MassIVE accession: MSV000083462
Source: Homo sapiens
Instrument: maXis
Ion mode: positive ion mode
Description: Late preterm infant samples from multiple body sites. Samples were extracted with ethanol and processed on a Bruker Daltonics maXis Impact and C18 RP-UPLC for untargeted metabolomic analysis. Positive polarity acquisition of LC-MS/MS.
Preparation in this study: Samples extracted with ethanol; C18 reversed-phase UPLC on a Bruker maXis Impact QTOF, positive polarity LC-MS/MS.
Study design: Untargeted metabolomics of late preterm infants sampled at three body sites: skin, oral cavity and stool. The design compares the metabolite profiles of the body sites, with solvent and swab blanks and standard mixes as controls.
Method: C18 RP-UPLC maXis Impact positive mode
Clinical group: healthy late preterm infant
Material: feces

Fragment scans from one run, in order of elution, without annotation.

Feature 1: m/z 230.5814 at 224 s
105.038:100 215.031:88 197.020:64 149.066:42 179.009:36 160.998:15 95.053:14 106.041:9 216.035:8 77.041:8 163.034:7 150.069:7 198.025:5 181.046:4 145.023:3 119.006:3 100.995:3 117.005:3 180.013:3

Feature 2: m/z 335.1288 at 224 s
230.080:100 105.038:95 215.032:65 285.077:56 197.020:42 267.065:36 149.066:25 179.009:24 163.034:21 130.070:19 207.062:15 181.045:14 160.998:11 225.073:10 145.023:10 106.041:8 176.078:8 286.079:7 249.054:6 216.036:6 144.087:5 150.070:5

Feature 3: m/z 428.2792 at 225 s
89.063:100 133.091:95 102.072:30 73.031:28 80.058:26 124.087:23 87.047:20 105.037:19 177.120:13 155.106:11 149.066:11 90.068:10 233.086:10 146.098:9 273.081:8 285.077:7 229.060:6 215.033:6 426.240:5 221.120:5 230.079:5 58.044:4

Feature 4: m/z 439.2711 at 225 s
233.088:100 89.063:22 133.091:17 177.120:9 234.092:4 144.082:3 124.085:2 437.267:2

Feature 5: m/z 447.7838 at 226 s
133.091:100 89.063:71 233.085:58 177.118:53 425.239:32 234.090:32 277.106:32 251.089:29 235.093:27 262.134:19 174.079:19 144.083:18 218.106:18 196.094:17 240.122:17 221.147:15 207.061:15 321.133:14 149.066:13 166.098:12 105.038:12 284.148:11

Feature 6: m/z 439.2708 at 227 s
233.088:100 133.091:20 89.063:14 177.119:8 437.273:7 231.107:6 234.091:6 301.109:4 181.057:4 283.039:4 334.108:3 105.037:3 102.072:3 144.080:2 124.086:2

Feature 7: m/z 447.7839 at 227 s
133.092:100 89.062:82 233.089:65 234.092:49 251.090:33 235.092:32 177.118:27 218.104:20 144.084:20 277.110:20 102.071:19 149.067:19 121.069:17 240.121:17 285.071:16 87.049:16 73.031:16 267.064:15 159.121:14 425.241:14 181.059:13 103.043:13

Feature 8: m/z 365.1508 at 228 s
365.152:100 349.212:48 251.135:35 246.126:25 215.031:20 363.193:20 105.040:14 285.075:14 149.064:12 95.091:10 267.064:10 318.215:10 132.090:10 181.047:10 230.077:10 179.008:9 207.109:9 293.147:9 223.104:9 243.110:8 175.122:8 107.092:8

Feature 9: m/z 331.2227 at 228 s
149.065:100 331.222:64 105.037:29 150.069:11 255.124:7 329.208:6 106.041:3 215.031:2

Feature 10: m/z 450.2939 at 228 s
89.063:100 133.091:85 177.120:39 102.072:33 124.086:29 73.031:28 80.058:27 87.046:17 155.107:10 233.087:10 447.255:9 149.065:7 90.066:6 111.077:6 58.046:6 237.125:6 134.098:5 146.066:5 107.075:5 215.029:4 159.111:4 433.233:4

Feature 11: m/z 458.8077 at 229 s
133.091:100 89.063:74 177.120:47 102.071:21 233.088:17 124.086:12 251.171:10 87.047:9 144.082:8 73.031:7 247.063:7 80.058:6 146.099:6 155.106:6 221.148:6 131.074:5 90.066:5 301.107:5 287.158:5 457.250:5 285.080:4 247.095:4

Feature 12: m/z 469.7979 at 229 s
133.091:100 89.064:81 177.120:48 144.083:23 447.253:22 261.120:19 233.084:19 277.108:18 467.283:17 251.090:17 166.097:13 447.757:12 240.122:12 221.147:11 196.093:10 218.108:10 262.139:10 284.150:9 87.048:8 90.067:8 174.082:8 134.096:8

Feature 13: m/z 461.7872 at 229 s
133.091:100 89.063:95 177.120:51 144.082:12 233.089:12 102.071:12 221.146:11 124.086:10 87.048:10 73.031:9 80.058:8 234.092:7 146.100:7 251.170:7 289.111:5 287.158:5 239.160:5 435.243:5 107.074:5 285.077:4 151.048:4 159.122:4

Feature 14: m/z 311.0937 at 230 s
156.083:100 156.018:43 108.048:31 311.093:24 92.053:17 245.113:12 154.068:10 218.032:8 155.075:8 157.086:7 173.066:7 149.066:6 230.090:4 127.055:4 141.059:4 157.021:3 105.038:3 125.063:2 110.065:2 109.051:2 246.116:2

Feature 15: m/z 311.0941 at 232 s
156.083:100 156.018:39 108.049:39 92.053:23 311.094:17 154.068:11 245.114:11 173.066:8 155.075:8 218.032:7 157.086:6 230.089:4 127.055:4 141.059:4 110.064:3 125.064:3 157.020:2 109.052:2

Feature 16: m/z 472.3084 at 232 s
133.092:100 89.063:90 102.071:35 177.119:32 73.032:31 80.057:21 124.085:20 87.046:16 233.087:15 111.081:14 261.120:12 146.100:11 469.276:10 221.146:8 90.066:8 265.152:7 131.076:7 159.109:6 107.073:6 134.093:6 263.099:5 243.068:5

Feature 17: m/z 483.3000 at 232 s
133.091:100 89.063:85 177.119:52 305.224:31 102.071:22 155.105:12 124.085:11 144.083:10 146.101:10 73.032:10 185.088:9 90.066:9 109.068:9 87.047:7 80.057:7 141.024:7 215.032:7 481.279:7 457.142:7 107.075:6 221.145:6 285.077:6

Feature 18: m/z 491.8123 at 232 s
133.091:100 89.063:57 177.120:55 144.083:25 221.147:17 469.263:15 102.072:14 240.123:14 277.107:14 124.086:13 166.095:13 196.095:13 218.110:10 251.090:9 131.077:9 489.279:8 490.291:7 303.045:5 303.158:5 233.082:5 178.122:5 285.078:5

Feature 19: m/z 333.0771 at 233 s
149.066:100 105.038:24 150.069:10 255.124:7 215.032:3 241.107:3 181.056:3 333.075:2 283.123:2

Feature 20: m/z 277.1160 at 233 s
277.116:100 105.037:10 225.101:7 237.101:7 211.085:4 105.073:4 125.065:4 215.032:4 109.106:3 197.022:3 179.010:3 191.094:3 156.020:3 117.075:2 145.069:2 151.048:2 79.057:2 162.093:2 223.083:2

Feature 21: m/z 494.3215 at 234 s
133.091:100 89.063:71 102.071:25 124.086:25 177.119:24 491.283:22 73.031:20 80.057:15 146.100:15 87.048:11 491.785:8 233.088:8 117.097:7 221.148:7 285.074:7 134.094:6 155.105:5 111.078:5 58.043:5 303.040:4 492.285:4 267.067:4

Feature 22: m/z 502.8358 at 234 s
133.091:100 89.063:78 177.119:45 102.071:14 124.086:12 87.047:11 501.280:10 146.100:9 144.083:9 155.106:8 221.149:8 80.058:7 166.096:7 73.032:6 134.094:6 111.079:5 295.063:4 168.114:4 117.096:4 131.076:4 285.072:4 90.065:3

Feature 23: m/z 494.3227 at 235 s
133.091:100 89.063:100 124.086:38 285.077:38 102.071:36 177.120:29 233.086:25 80.059:19 73.032:17 215.031:17 267.066:16 146.097:13 303.042:12 87.048:12 155.108:10 197.020:10 491.277:9 492.283:9 58.045:9 179.011:8 149.066:8 334.107:8

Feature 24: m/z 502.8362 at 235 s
133.092:100 89.064:96 177.121:51 124.085:20 285.077:16 221.146:15 155.106:15 267.065:15 144.083:14 87.048:12 166.095:12 102.071:11 181.058:11 501.284:10 80.059:10 73.032:9 360.148:9 313.072:9 295.059:8 277.116:8 291.127:7 419.241:7

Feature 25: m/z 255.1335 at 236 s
149.065:100 105.037:82 121.033:16 141.098:7 150.072:5 179.078:5 95.052:5 106.045:5 95.088:5 123.082:4 151.086:4 179.010:3 155.112:3 163.081:3 105.073:3

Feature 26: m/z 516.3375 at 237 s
133.091:100 89.064:91 177.120:31 102.072:26 305.150:24 124.086:20 80.058:17 87.047:14 73.032:13 135.123:12 211.181:10 155.106:10 146.103:9 134.096:8 233.087:7 193.167:6 513.297:5 175.158:5 58.044:5 513.805:4 306.154:4 90.067:4

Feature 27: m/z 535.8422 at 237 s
133.091:100 89.063:64 177.120:58 144.084:35 166.099:24 221.148:12 124.085:11 188.112:11 513.296:9 262.137:7 134.096:6 175.104:6 102.073:6 87.049:6 90.067:5 155.105:5 199.133:5 146.101:5 251.093:5 283.189:5 80.059:4 131.076:4

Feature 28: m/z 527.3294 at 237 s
133.092:100 89.063:68 177.120:45 102.071:16 144.084:12 124.086:11 155.105:8 221.148:7 73.031:7 428.334:6 87.048:6 111.077:6 134.095:6 80.058:5 166.097:5 175.106:4 131.076:4 181.055:4 178.125:4 90.067:3 382.324:3 188.111:3

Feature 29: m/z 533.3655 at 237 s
133.092:100 89.063:50 177.120:39 144.083:21 221.149:13 166.097:11 124.087:10 87.047:7 102.072:7 277.109:6 251.091:6 188.112:6 146.101:6 513.301:6 233.087:5 321.149:4 134.094:4 239.158:4 175.102:4 178.123:3 155.106:3 168.115:3

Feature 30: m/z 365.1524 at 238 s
365.153:100 363.198:22 251.093:22 277.110:21 196.094:16 105.038:15 163.034:13 197.021:13 218.108:13 149.101:13 363.228:12 233.084:10 207.063:10 189.049:10 174.081:9 139.057:9 215.034:9 123.083:9 349.212:9 148.064:8 235.102:7 321.139:7

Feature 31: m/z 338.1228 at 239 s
338.122:100 169.085:61 105.037:49 275.068:38 176.077:37 197.019:35 215.036:35 130.070:33 135.085:31 149.020:23 277.111:23 336.198:22 259.097:21 133.107:20 121.068:19 107.053:18

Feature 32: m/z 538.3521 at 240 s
133.092:100 89.063:88 177.120:32 102.072:28 261.112:25 124.086:20 73.031:18 80.059:16 388.149:15 243.103:13 87.046:12 146.100:10 360.152:10 535.318:10 337.119:9 213.177:9 155.106:8 392.277:8 332.156:7 134.095:7 111.078:5 184.087:5

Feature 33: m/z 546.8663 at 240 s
337.120:100 133.092:23 89.063:18 338.123:18 233.090:15 177.120:11 102.072:5 144.084:4 124.085:3 339.128:3 80.058:3 73.031:3 87.048:3 221.148:2 545.311:2

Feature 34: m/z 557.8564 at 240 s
133.091:100 89.064:72 177.121:56 144.084:27 166.099:19 221.148:18 87.046:14 277.107:13 102.073:12 146.102:11 124.086:10 155.107:9 188.111:9 134.095:9 175.104:9 131.077:8 555.215:7 149.066:6 391.104:6 259.096:5 337.121:5 262.136:4

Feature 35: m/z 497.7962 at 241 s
145.057:100 133.091:49 89.063:35 177.120:26 99.048:13 144.084:13 337.270:12 174.082:11 166.099:10 101.028:10 277.109:9 196.094:9 146.061:8 447.254:8 246.108:8 233.114:8 221.150:8 251.092:7 462.288:7 224.091:7 146.100:6 290.130:6

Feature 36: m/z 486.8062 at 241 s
145.056:100 133.092:27 177.121:18 89.062:17 102.073:12 124.087:11 99.048:9 146.060:9 73.032:8 87.049:7 285.080:7 189.082:7 261.123:7 279.169:6 233.111:6 297.233:6 277.144:6 221.150:6 149.066:5 215.033:5 140.073:5 101.027:5

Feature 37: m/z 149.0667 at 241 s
105.040:100 95.053:32 77.042:20 149.067:19 106.044:7 78.044:2

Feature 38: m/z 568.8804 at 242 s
133.092:100 89.063:61 177.121:47 144.084:21 102.072:17 124.086:15 155.106:13 221.149:13 166.098:11 567.330:10 87.049:8 134.096:7 131.075:6 80.058:6 178.125:5 73.032:5 90.068:4 117.095:4 175.105:4 146.101:4 135.109:4 164.114:3

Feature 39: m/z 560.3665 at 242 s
133.092:100 89.063:72 177.120:33 102.072:32 124.086:30 337.120:21 80.058:15 155.106:12 73.030:10 87.049:10 146.100:10 249.160:9 178.125:7 221.152:6 131.077:6 134.094:6 557.328:5 144.083:5 351.196:4 111.076:4 349.213:4 90.069:4

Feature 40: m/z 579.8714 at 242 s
133.092:100 89.064:59 177.121:53 144.084:36 166.097:18 221.149:17 188.112:13 124.087:12 126.027:10 155.107:10 134.095:9 102.072:9 175.106:7 87.048:7 131.076:7 337.117:6 462.288:6 159.126:6 283.189:6 146.101:6 267.168:5 265.178:5

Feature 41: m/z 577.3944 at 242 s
365.152:100 133.092:89 89.063:45 177.120:36 337.120:25 144.084:22 166.099:15 366.157:14 233.087:14 221.147:13 126.028:12 261.122:10 124.087:10 337.267:8 102.072:8 87.049:7 462.287:7 188.112:5 159.124:5 469.176:4 155.106:4 487.191:4

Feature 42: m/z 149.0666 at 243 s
105.041:100 95.053:38 77.041:24 149.067:14 106.042:12 96.057:3 78.045:2

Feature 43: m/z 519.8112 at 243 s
145.057:100 133.092:46 89.064:31 177.120:22 144.084:12 99.048:11 174.081:10 146.060:9 221.149:9 246.107:7 166.096:7 218.109:6 102.073:6 155.106:6 80.058:6 277.145:6 233.114:5 146.102:5 224.093:5 87.047:5 481.288:5 196.097:5

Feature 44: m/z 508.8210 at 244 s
145.057:100 133.092:75 89.063:51 177.119:31 102.073:13 99.048:13 87.048:13 507.278:11 124.089:10 131.075:9 337.123:8 137.066:8 146.061:8 101.027:8 111.047:7 166.095:6 121.071:5 144.083:5 155.108:5 253.207:5 375.219:5 287.159:5

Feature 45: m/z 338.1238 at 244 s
130.071:100 176.079:74 146.103:10 131.075:8 177.083:8 103.057:7 222.085:6 338.123:6 320.240:5 129.078:4 192.112:4 131.056:4 120.085:4 215.027:4 322.214:4 285.075:3 293.202:3 149.068:3 153.098:3 290.185:2 225.138:2 319.188:2

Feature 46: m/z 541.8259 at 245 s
145.056:100 133.092:42 89.064:33 177.120:23 144.084:15 99.049:10 166.098:9 337.121:8 233.113:8 221.148:7 174.082:7 124.087:7 146.060:6 218.108:6 87.048:5 196.096:5 246.106:5 189.085:4 102.072:4 494.295:4 188.114:4 277.110:4

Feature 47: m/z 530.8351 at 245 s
145.056:100 133.092:50 89.064:34 177.121:21 99.049:13 102.071:10 146.061:9 124.087:8 155.106:6 233.113:6 87.048:6 487.193:5 101.028:5 144.083:5 221.150:5 134.096:5 437.255:5 277.142:5 80.058:4 166.099:4 189.084:4 469.179:4

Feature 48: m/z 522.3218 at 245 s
145.056:100 133.093:59 89.063:40 102.073:25 177.120:23 80.058:17 124.086:14 87.049:12 155.107:11 146.061:8 73.032:8 146.101:8 99.049:7 101.028:6 111.079:5 131.078:5 428.335:5 113.065:5 130.070:5 175.106:4 149.065:4 233.114:3

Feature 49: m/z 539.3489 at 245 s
145.056:100 133.092:55 89.064:44 177.120:23 144.084:12 99.048:10 174.080:7 221.148:7 233.112:7 155.107:7 196.096:7 146.060:7 131.076:7 166.098:7 102.072:7 124.086:6 224.093:6 101.028:6 246.105:5 537.332:5 80.058:5 240.122:5

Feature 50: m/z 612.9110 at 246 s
133.092:100 89.064:68 177.121:38 102.073:16 124.087:12 155.107:10 611.360:10 166.098:10 80.058:8 221.151:8 144.084:7 87.049:7 131.077:6 73.032:5 146.101:5 175.105:5 117.096:5 281.170:5 337.124:5 589.678:4 178.126:4 283.188:4

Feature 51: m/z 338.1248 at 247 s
130.072:100 176.079:74 338.125:39 215.032:20 146.103:20 131.074:18 177.082:17 105.039:17 336.197:13 131.056:9 197.020:9 167.034:8 151.082:7 285.081:7 192.111:7 149.105:6 158.068:6 105.077:6 135.082:6

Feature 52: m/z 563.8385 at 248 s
337.120:100 145.056:89 133.092:54 89.063:38 338.124:26 177.120:25 249.121:21 102.073:12 99.048:12 124.086:9 146.060:9 144.084:8 221.149:7 166.097:7 233.115:5 146.101:5 87.049:5 101.027:5 525.312:4 516.306:4 335.200:4 131.075:4

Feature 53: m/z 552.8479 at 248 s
145.056:100 133.092:85 89.064:55 177.121:30 102.073:16 99.049:14 124.087:12 551.334:12 339.131:10 221.149:10 129.076:9 146.101:9 233.116:9 149.068:8 137.063:8 134.097:7 166.097:7 87.048:7 144.083:6 337.117:6 113.064:6 189.081:6

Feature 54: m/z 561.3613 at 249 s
337.120:100 145.056:44 133.092:23 338.121:17 89.064:17 249.120:15 149.065:12 177.120:11 124.086:9 227.137:6 102.073:6 349.182:6 335.199:4 87.047:4 481.283:4 166.099:4 155.106:3 144.085:3 437.254:3 525.315:3 221.150:3 174.080:3

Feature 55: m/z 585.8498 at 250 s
145.055:100 133.091:55 89.063:40 177.119:33 144.082:14 99.048:10 221.147:9 166.097:8 124.086:8 146.059:7 233.112:6 87.047:6 102.072:6 189.084:5 196.093:4 155.105:4 246.104:4 146.101:4 277.139:4 101.028:4 525.309:4 174.079:4

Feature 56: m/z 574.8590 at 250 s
365.150:100 145.055:96 133.091:51 89.063:43 177.120:34 337.120:22 366.152:17 99.048:14 124.085:10 102.071:10 233.087:10 261.121:8 101.027:8 221.148:7 189.084:7 146.101:7 233.107:7 87.046:6 144.084:6 166.098:6 134.093:6 146.059:6

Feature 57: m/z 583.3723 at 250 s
145.055:100 133.091:71 89.063:46 177.120:32 124.086:14 144.083:14 99.047:13 102.072:10 267.168:9 166.096:9 581.385:8 221.147:8 155.106:8 233.110:6 189.083:6 146.060:6 80.058:6 87.046:6 246.100:6 525.316:5 337.114:5 290.131:5

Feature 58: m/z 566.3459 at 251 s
145.056:100 337.116:89 133.091:71 89.064:50 184.082:32 102.071:32 338.123:27 124.085:27 177.118:26 99.048:21 563.308:19 249.119:13 149.068:13 146.100:12 73.032:12 87.047:11 392.170:11 563.367:10 181.058:9 155.105:9 233.114:9 378.161:8

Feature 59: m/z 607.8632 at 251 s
145.055:100 133.091:51 89.063:27 177.119:26 166.097:14 144.083:13 221.147:8 99.047:7 155.105:7 233.111:7 189.083:6 188.110:6 102.071:6 124.086:5 146.059:5 277.139:5 134.094:4 246.104:4 87.047:4 606.355:4 290.134:3 174.080:3

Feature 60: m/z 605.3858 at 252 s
145.055:100 133.091:56 89.063:37 177.119:33 144.083:15 221.147:11 233.112:10 124.086:9 166.097:9 189.083:9 102.071:8 155.105:8 146.101:8 99.047:7 87.048:6 146.058:6 277.140:6 188.111:5 268.118:5 199.131:5 101.026:5 525.307:4

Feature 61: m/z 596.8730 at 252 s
145.055:100 133.091:55 89.063:40 177.119:26 102.071:10 221.146:10 233.112:9 124.085:9 155.106:9 99.047:8 87.048:8 146.059:6 146.100:6 189.085:6 144.082:5 595.368:5 101.026:5 166.096:4 199.133:4 277.140:4 407.074:3 73.032:3

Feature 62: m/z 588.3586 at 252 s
145.055:100 133.090:78 89.063:54 124.085:32 177.118:28 102.071:26 365.148:19 80.058:16 87.047:13 146.100:12 99.047:10 73.032:9 574.203:8 337.113:7 155.103:7 134.095:6 101.025:5 233.109:5 221.145:5 86.040:5 117.094:5 421.167:5

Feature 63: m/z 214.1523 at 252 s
168.145:100 150.133:49 126.132:40 106.041:35 105.038:29 108.085:28 112.079:19 172.140:17 150.069:14 126.097:11 214.152:11 95.053:9 100.078:9 84.084:8 95.088:8 149.063:7 169.147:7 107.079:7 203.106:6 110.064:6 94.069:6 137.100:5
